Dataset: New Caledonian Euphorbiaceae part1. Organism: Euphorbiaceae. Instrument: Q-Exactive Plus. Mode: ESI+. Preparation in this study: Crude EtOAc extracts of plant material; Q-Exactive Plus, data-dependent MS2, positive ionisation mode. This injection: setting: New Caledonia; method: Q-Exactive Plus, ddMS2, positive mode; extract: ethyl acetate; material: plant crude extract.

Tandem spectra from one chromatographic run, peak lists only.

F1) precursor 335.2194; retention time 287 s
#M/Z  Relative
56.9653  5
60.0449  5
81.0703  5
93.0700  4
109.1012  5
178.9456  9
195.0995  23
196.9564  10
273.0689  10
277.0806  10
282.0723  11
291.0768  40
300.0503  5
300.0827  100
301.0851  5
335.2185  64

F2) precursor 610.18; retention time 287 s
#M/Z  Relative
177.0544  5
342.0879  9
368.1037  10
385.1066  100
386.1101  37
399.0814  5
400.0915  7
413.1021  6
414.1081  9
415.1166  19
416.1213  7
579.1650  9
580.1687  7
591.1649  12
592.1679  8
610.1788  38

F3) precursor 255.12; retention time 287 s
#M/Z  Relative
57.0342  5
64.0404  8
69.0703  4
72.0814  8
95.0858  5
135.0802  4
163.0753  5
165.0542  4
167.0702  11
171.0797  5
179.0695  4
180.0780  8
181.0862  5
183.0652  4
192.0778  13
193.0494  37
194.0540  4
195.0647  5
195.1015  11
201.1281  6
207.0649  7
212.0675  13
222.0883  8
223.0943  4
225.0755  70
226.0794  6
227.0901  10
227.1100  15
240.0987  100
241.1028  11

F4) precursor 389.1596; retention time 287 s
#M/Z  Relative
63.9664  7
91.0548  6
103.0547  5
105.0701  18
118.0415  7
119.0495  7
121.0649  13
133.0648  60
135.0803  12
137.0597  10
147.0440  16
149.0596  39
150.0675  20
153.0543  21
161.0595  16
162.0674  16
163.0388  60
163.0752  5
165.0909  68
166.0945  5
167.0701  25
177.0545  45
178.0621  17
179.0702  11
180.0779  49
181.0850  21
183.0652  17
187.0752  11
191.0697  6
193.0859  22
195.0651  38
207.0651  8
209.0807  23
221.0806  12
235.0963  100
236.0996  23

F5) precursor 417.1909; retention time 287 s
#M/Z  Relative
79.0547  4
109.0650  23
115.0545  7
119.0856  5
137.0596  27
147.0803  56
149.0594  4
151.0757  13
154.0622  8
163.0755  9
167.0703  30
173.0962  6
175.0751  26
176.0824  6
179.0702  5
181.0856  8
182.0573  24
191.0701  12
192.0781  10
193.0855  4
197.0807  35
201.0909  19
205.0857  5
207.0649  4
207.1015  35
210.0886  4
218.0931  6
233.1171  100
234.1212  10

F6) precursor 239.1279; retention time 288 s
#M/Z  Relative
151.0752  5
165.0908  11
177.0545  21
179.0701  11
192.0779  19
193.0854  10
195.0649  6
195.1018  5
196.0728  8
207.0654  5
208.1093  19
209.0807  33
211.0959  6
223.0963  4
224.1040  100
225.1074  11
239.1269  8

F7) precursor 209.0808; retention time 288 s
#M/Z  Relative
79.0546  4
89.0389  6
91.0546  11
93.0338  7
93.0702  7
103.0545  13
106.0415  16
117.0336  6
119.0495  7
121.0649  44
134.0360  7
145.0284  5
147.0439  8
148.0517  6
149.0596  100
150.0627  7
153.0909  7
163.0389  4
163.0752  9
166.0622  7
167.0701  42
168.0768  6
176.0467  5
177.0545  48
178.0618  12
181.0856  12
209.0806  34

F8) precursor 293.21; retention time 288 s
#M/Z  Relative
55.0549  20
57.0706  27
67.0549  33
69.0705  17
71.0861  18
79.0546  19
81.0340  11
81.0704  39
83.0860  18
85.0652  18
91.0545  17
93.0702  28
95.0495  59
95.0859  41
105.0700  14
107.0493  14
107.0858  21
109.0651  13
109.1014  24
111.0807  10
119.0858  15
121.1012  17
123.0806  12
131.0857  13
133.1011  16
135.1169  13
137.0960  100
145.1009  13
149.0961  20
151.1116  77
156.1019  29
163.1117  25
165.1275  12
177.1270  14
275.1997  13
293.2102  29

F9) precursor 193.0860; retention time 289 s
#M/Z  Relative
105.0702  57
115.0544  8
133.0648  100
134.0677  5
135.0805  6
143.0604  6
152.0468  11
161.0596  95
162.0630  8
163.0754  5
177.0546  5
178.0625  5
193.0860  18

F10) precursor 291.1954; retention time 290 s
#M/Z  Relative
55.0185  30
55.0548  42
57.0705  99
67.0547  53
69.0704  23
71.0860  30
79.0546  39
81.0703  52
83.0859  28
85.0651  100
91.0545  28
93.0701  52
95.0494  36
95.0858  48
105.0701  21
107.0493  81
107.0857  38
109.1013  41
111.0806  48
119.0855  38
121.0648  25
133.1008  25
135.0803  22
137.0958  42
145.1009  30
147.0802  27
149.0960  30
153.0908  22
161.0961  22
163.1115  65
165.0907  32
179.1063  66
189.1269  22
245.1894  49
273.1846  35
291.1947  58

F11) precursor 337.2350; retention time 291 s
#M/Z  Relative
55.0548  4
57.0704  6
67.0546  7
69.0704  4
71.0859  4
79.0544  5
81.0702  16
83.0860  3
93.0701  11
95.0498  3
95.0857  7
97.0648  4
105.0705  4
107.0858  12
109.1011  5
119.0858  4
121.1013  5
127.1115  3
131.0848  3
133.1008  4
145.1015  3
147.1165  3
226.7481  3
228.7796  3
243.1116  3
256.2598  3
328.0746  3
337.2345  100

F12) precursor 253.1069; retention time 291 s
#M/Z  Relative
57.0705  9
64.9203  12
69.0702  13
71.0860  13
81.0702  13
95.0859  16
105.0702  13
109.1013  9
133.0647  99
137.0594  9
151.0754  17
160.0520  10
161.0594  26
162.0673  21
163.0389  23
165.0913  10
167.0698  13
174.0308  12
177.0544  11
178.0623  61
179.0697  31
189.0547  15
191.0335  21
192.0404  10
193.0856  100
194.0920  17
195.0650  29
206.0572  33
207.0645  67
210.0883  39
221.0806  46
222.0882  49
223.0596  24
225.1117  10
238.0815  16
253.1069  11

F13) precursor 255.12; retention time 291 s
#M/Z  Relative
57.0340  4
72.0812  7
163.0752  4
167.0700  10
180.0778  5
192.0778  12
193.0493  36
194.0541  4
195.1013  12
207.0650  8
212.0671  10
225.0754  65
226.0792  6
227.0905  9
227.1103  13
240.0988  100
241.1026  10

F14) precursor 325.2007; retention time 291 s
#M/Z  Relative
55.0185  6
55.0549  19
67.0548  48
69.0341  10
69.0704  10
71.0495  7
71.0861  44
79.0547  26
81.0703  24
83.0496  5
83.0859  19
91.0545  9
93.0702  37
95.0495  11
95.0858  100
96.0891  5
97.1014  30
99.0807  23
107.0493  6
107.0858  22
109.1013  99
110.1044  5
117.0698  7
119.0856  18
121.1013  29
125.0961  22
135.0807  5
135.1167  17
137.0960  30
145.1010  14
155.1064  16
163.1115  14
307.1911  5

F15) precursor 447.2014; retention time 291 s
#M/Z  Relative
75.0445  6
109.0649  4
137.0595  6
177.0544  5
180.0779  10
182.0572  6
183.0646  4
185.0594  7
188.0832  7
192.0779  100
193.0827  10
195.1014  24
196.0726  10
197.0805  45
203.1063  35
209.0805  5
211.0962  27
217.0856  11
223.0961  32
224.1021  7
225.1105  4
231.1012  59
232.1083  28
235.0956  6
249.1115  7
263.1274  8
372.1566  7
415.1764  4

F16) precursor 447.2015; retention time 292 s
#M/Z  Relative
75.0446  5
109.0650  10
137.0595  9
151.0752  5
154.0622  6
177.0541  7
177.0905  6
180.0781  9
182.0572  13
185.0593  7
188.0830  6
192.0779  100
193.0817  22
195.1015  22
196.0727  8
197.0806  46
198.0844  9
203.1064  29
204.1098  8
205.0859  4
209.0801  5
211.0962  23
212.0996  5
217.0857  11
223.0961  30
224.1010  10
225.1107  5
231.1013  55
232.1075  30
233.1131  7
235.0962  6
249.1122  6
263.1281  4
372.1572  4
373.1619  5

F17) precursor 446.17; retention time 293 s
#M/Z  Relative
109.0649  4
137.0596  6
151.0754  3
154.0622  2
177.0906  4
180.0776  3
182.0570  6
192.0778  30
193.0860  2
195.1013  8
196.0726  3
197.0806  19
199.0751  3
203.1063  10
205.0856  3
211.0960  9
217.0852  3
223.0961  10
231.1013  20
232.1089  6
237.1116  2
249.1117  3
356.1373  3
370.1190  3
383.1246  3
384.1327  4
385.1420  9
386.1459  5
399.1201  3
412.1292  6
413.1365  10
414.1410  5
415.1176  3
430.1403  10
431.1445  7
446.1675  100

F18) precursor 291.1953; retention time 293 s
#M/Z  Relative
55.0549  28
57.0706  100
67.0549  36
69.0704  18
79.0547  27
81.0703  38
85.0652  88
91.0546  14
93.0702  36
95.0494  37
95.0859  33
105.0701  19
107.0494  53
107.0858  33
109.1016  32
111.0805  16
119.0856  35
121.0651  18
121.1012  21
123.0805  18
131.0856  17
133.1012  15
137.0959  33
145.1011  22
147.0803  22
147.1168  14
149.0961  25
161.0960  25
163.1115  37
165.0907  22
179.1068  24
189.1271  17
207.1376  23
245.1904  24
273.1845  23
291.1950  46

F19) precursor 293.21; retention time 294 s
#M/Z  Relative
55.0549  25
57.0705  46
67.0548  46
69.0705  26
71.0497  18
71.0861  32
79.0549  24
81.0703  65
83.0859  20
85.0652  19
91.0546  29
93.0702  42
95.0495  88
95.0859  61
105.0701  25
107.0494  20
107.0857  37
109.0650  45
109.1012  30
119.0858  30
121.0652  17
121.1012  22
123.0806  72
131.0854  21
133.1012  26
137.0960  35
145.1007  21
147.1170  20
149.0959  37
151.1116  100
159.1168  16
163.1114  36
177.1273  21
179.1432  24
275.2012  29
293.2102  55

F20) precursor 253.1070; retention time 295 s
#M/Z  Relative
81.0702  5
105.0701  12
118.0411  7
133.0648  89
134.0671  6
135.0437  5
146.0365  8
147.0438  5
148.0513  6
150.0674  5
151.0751  7
160.0518  9
161.0596  23
162.0674  20
163.0388  21
165.0912  8
167.0700  6
174.0312  12
177.0538  7
178.0623  60
179.0697  16
189.0542  11
191.0336  22
192.0410  5
193.0858  100
194.0916  13
195.0651  19
206.0573  32
207.0647  32
210.0882  22
221.0806  41
222.0880  31
223.0599  23
225.1116  5
238.0821  11
253.1041  7

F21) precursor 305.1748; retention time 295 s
#M/Z  Relative
55.0549  8
67.0549  10
69.0704  5
71.0861  48
79.0548  10
81.0340  6
81.0703  10
83.0860  11
91.0543  4
93.0703  31
95.0495  12
95.0860  15
97.0651  5
99.0808  23
109.0651  5
111.0805  10
119.0854  4
121.0647  12
123.0442  15
139.0752  20
157.0856  4
160.1116  11
166.1225  10
167.1065  10
175.0754  4
179.1063  27
188.1070  5
192.1015  26
193.0862  4
193.1226  5
203.1066  6
226.1228  5
259.1689  100
260.1725  11
268.1702  4
286.1807  5

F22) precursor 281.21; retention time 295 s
#M/Z  Relative
55.0549  24
57.0706  12
67.0548  49
69.0340  9
69.0704  22
71.0861  100
79.0547  28
81.0340  13
81.0703  42
83.0495  10
83.0860  25
91.0546  17
93.0702  38
95.0495  32
95.0859  47
97.1015  24
99.0808  59
105.0702  11
107.0857  29
109.1014  49
111.0807  9
119.0857  19
121.1012  18
123.1170  8
125.0961  14
127.1123  7
133.1012  15
135.1166  11
137.0960  48
147.1165  16
149.0960  17
151.1116  98
153.1275  9
165.1275  15
263.2003  50
281.2109  31

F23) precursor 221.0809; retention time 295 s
#M/Z  Relative
103.0545  6
105.0701  9
118.0413  6
131.0490  4
133.0647  100
134.0677  7
146.0361  9
147.0443  6
160.0518  12
161.0596  18
162.0673  18
163.0388  22
174.0311  8
176.0466  5
177.0540  6
178.0623  54
179.0660  5
188.0465  9
189.0542  8
191.0335  20
192.0401  5
193.0858  73
194.0892  6
206.0571  37
207.0644  16
221.0803  48

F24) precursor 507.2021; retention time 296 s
#M/Z  Relative
227.0899  6
250.0984  5
265.1221  57
266.1261  9
293.1169  100
294.1205  14
459.1437  14
463.1750  5
464.1794  6
489.1920  6

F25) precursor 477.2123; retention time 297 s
#M/Z  Relative
137.0595  9
167.0702  10
182.0570  10
185.0599  9
185.0802  13
191.0703  9
192.0776  10
197.0446  22
197.0807  35
203.1064  37
207.0641  12
211.0598  10
211.0956  14
212.0678  86
213.0735  11
216.0780  9
217.0857  15
221.0803  11
223.0959  10
226.0835  35
227.0911  95
228.0947  9
231.1013  100
232.1086  40
233.0810  17
233.1153  8
235.0963  10
241.1069  37
248.1043  59
249.1089  8
263.1277  98
264.1313  10
367.1172  9
383.1111  9
389.1217  8
399.1440  16

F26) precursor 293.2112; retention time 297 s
#M/Z  Relative
55.0549  5
57.0706  16
67.0548  11
69.0704  5
71.0498  4
71.0861  12
79.0547  6
81.0340  6
81.0703  12
83.0860  4
85.0652  13
91.0546  5
93.0702  8
95.0494  12
95.0859  10
99.0806  6
105.0701  5
107.0858  6
109.0651  5
109.1014  8
119.0855  5
121.1013  5
131.0856  6
133.1011  8
137.0960  100
138.0994  8
149.0959  5
151.1116  18
163.1117  6
173.1325  5
177.1271  5
191.1431  4
293.2104  6

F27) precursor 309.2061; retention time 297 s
#M/Z  Relative
55.0550  18
57.0706  46
67.0548  26
69.0705  16
71.0861  100
79.0547  18
81.0340  15
81.0703  28
83.0860  19
85.0653  42
91.0545  16
93.0703  29
95.0494  39
95.0858  36
99.0807  89
107.0494  22
107.0859  28
109.1016  23
119.0861  17
123.0805  28
125.0963  16
131.0853  16
133.1007  16
137.0960  21
149.0959  14
151.1117  40
165.0912  20
167.1062  14
175.1119  23
179.1068  38
193.1223  56
207.1376  30
245.1902  34
273.1848  14
291.1953  35
309.2049  18

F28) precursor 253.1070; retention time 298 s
#M/Z  Relative
63.9375  10
95.0862  6
105.0701  9
133.0648  58
135.0439  7
148.0516  8
150.0676  7
151.0754  21
161.0593  16
162.0675  15
163.0389  25
163.0753  8
165.0910  16
167.0701  43
177.0538  9
178.0623  44
179.0701  62
180.0762  9
189.0547  10
191.0337  14
193.0497  11
193.0859  83
194.0935  60
195.0651  100
195.1008  24
196.0700  10
206.0572  21
207.0652  35
210.0884  77
211.0922  9
221.0805  24
222.0881  18
223.0599  43
225.1117  26
238.0820  18
253.1059  9

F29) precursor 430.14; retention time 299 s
#M/Z  Relative
368.1041  16
369.1085  6
385.1065  16
386.1105  8
396.0991  24
397.1026  12
399.0842  2
400.0907  3
413.1017  23
414.1086  51
415.1126  21
416.1153  2
430.1363  100

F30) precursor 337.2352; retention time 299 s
#M/Z  Relative
55.0549  9
57.0706  3
65.0880  8
65.0916  5
67.0549  10
69.0704  10
71.0860  5
79.0548  9
81.0704  19
83.0859  4
85.0652  3
91.0546  3
93.0704  13
95.0859  11
99.0806  3
105.0699  3
107.0859  9
109.0654  4
109.1015  9
119.0856  5
121.1013  11
123.0802  3
123.1167  3
123.8780  3
131.0861  3
133.1013  5
135.1171  9
145.1013  3
149.1335  3
151.1119  5
163.1119  3
164.1077  3
290.2561  9
312.7671  2
318.2469  3
337.2343  100
